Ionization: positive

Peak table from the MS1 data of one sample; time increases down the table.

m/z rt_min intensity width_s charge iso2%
580.284 11.15 5.5e1 4 - -
278.229 11.15 4.4e1 3 - -
110.019 11.15 3.5e1 65 - -
633.201 11.15 6.0e1 8 - -
562.267 11.15 1.8e1 7 - -
279.219 11.15 1.3e1 6 - -
580.297 11.16 6.0e1 7 - -
480.294 11.17 1.9e1 3 - -
159.970 11.17 1.0e1 5 - -
111.522 11.18 2.1e1 4 - -
452.245 11.19 2.4e1 9 - -
143.958 11.19 1.8e1 5 - -
634.201 11.20 1.8e1 4 - -
261.225 11.20 2.8e1 5 - -
112.518 11.20 1.9e1 10 - -
636.203 11.21 1.6e1 3 - -
101.069 11.21 1.1e1 5 - -
497.309 11.22 3.8e1 8 - -
140.997 11.23 1.4e1 4 - -
291.191 11.23 1.3e1 4 - -
337.273 11.24 3.7e1 11 - -
286.122 11.24 1.1e1 5 - -
368.160 11.24 1.1e1 5 - -
141.960 11.25 3.6e1 4 - -
355.287 11.25 2.8e1 5 - -
130.972 11.25 2.7e1 6 - -
732.312 11.26 8.1e0 5 - -
139.994 11.26 2.5e1 4 - -
532.349 11.26 2.2e1 5 - -
169.975 11.26 1.1e1 4 - -
334.249 11.27 5.1e1 5 - -
139.989 11.27 3.4e1 11 - -
560.380 11.27 2.2e1 4 - -
334.245 11.28 4.9e1 7 - -
482.323 11.28 3.1e1 6 - -
571.260 11.28 1.0e1 5 - -
288.638 11.28 9.1e0 5 - -
559.171 11.30 2.7e1 6 - -
113.017 11.30 1.7e1 6 - -
470.234 11.31 3.9e1 7 - -
259.204 11.31 2.5e1 4 - -
241.886 11.31 1.4e1 9 - -
558.170 11.31 3.5e1 8 - -
182.980 11.31 2.0e1 8 - -
112.516 11.31 1.6e1 5 - -
117.962 11.31 1.4e1 5 - -
111.980 11.31 1.4e1 5 - -
527.243 11.32 4.3e1 6 - -
507.271 11.32 4.2e1 12 - -
184.987 11.32 2.7e1 4 - -
229.048 11.32 2.0e1 4 - -
565.167 11.32 1.2e1 4 - -
580.287 11.33 3.8e1 3 - -
537.311 11.33 3.3e1 7 - -
128.956 11.33 3.1e1 7 - -
275.208 11.33 2.2e1 4 - -
563.187 11.33 1.8e1 5 - -
113.014 11.33 1.6e1 12 - -
523.292 11.34 5.2e1 3 - -
186.963 11.34 4.2e1 3 - -
336.269 11.34 3.3e1 4 - -
111.520 11.34 2.4e1 27 - -
154.999 11.34 1.6e1 5 - -
481.314 11.34 9.1e0 5 - -
468.134 11.34 6.7e0 4 - -
261.223 11.35 2.1e1 3 - -
115.962 11.35 1.6e1 5 - -
128.952 11.36 2.8e1 7 - -
634.216 11.36 1.9e1 5 - -
536.230 11.36 8.1e0 4 - -
130.011 11.36 6.1e0 7 - -
112.519 11.37 1.3e1 10 - -
621.278 11.37 1.0e1 5 - -
619.244 11.37 2.2e1 3 - -
156.989 11.37 1.3e1 5 - -
696.408 11.37 1.2e1 5 - -
527.255 11.38 3.3e1 7 - -
143.959 11.38 2.6e1 14 - -
275.203 11.38 1.7e1 4 - -
481.301 11.38 1.0e1 8 - -
322.301 11.38 6.4e0 6 - -
287.630 11.39 2.6e1 5 - -
482.318 11.39 1.8e1 5 - -
580.279 11.40 5.7e1 4 - -
293.221 11.40 2.0e1 4 - -
403.148 11.40 8.1e0 10 - -
635.200 11.41 5.2e1 10 - -
113.966 11.41 3.9e1 13 - -
639.196 11.42 9.4e0 4 - -
100.010 11.42 8.1e0 5 - -
633.199 11.42 4.6e1 7 - -
619.261 11.42 2.9e1 5 - -
596.310 11.43 2.6e1 7 - -
413.200 11.43 1.1e1 3 - -
632.203 11.44 3.2e1 10 - -
498.323 11.44 1.9e1 4 - -
560.380 11.45 5.3e1 8 - -
452.240 11.45 3.9e1 3 1 -
488.254 11.45 3.6e1 6 - -
538.294 11.46 5.1e1 4 - -
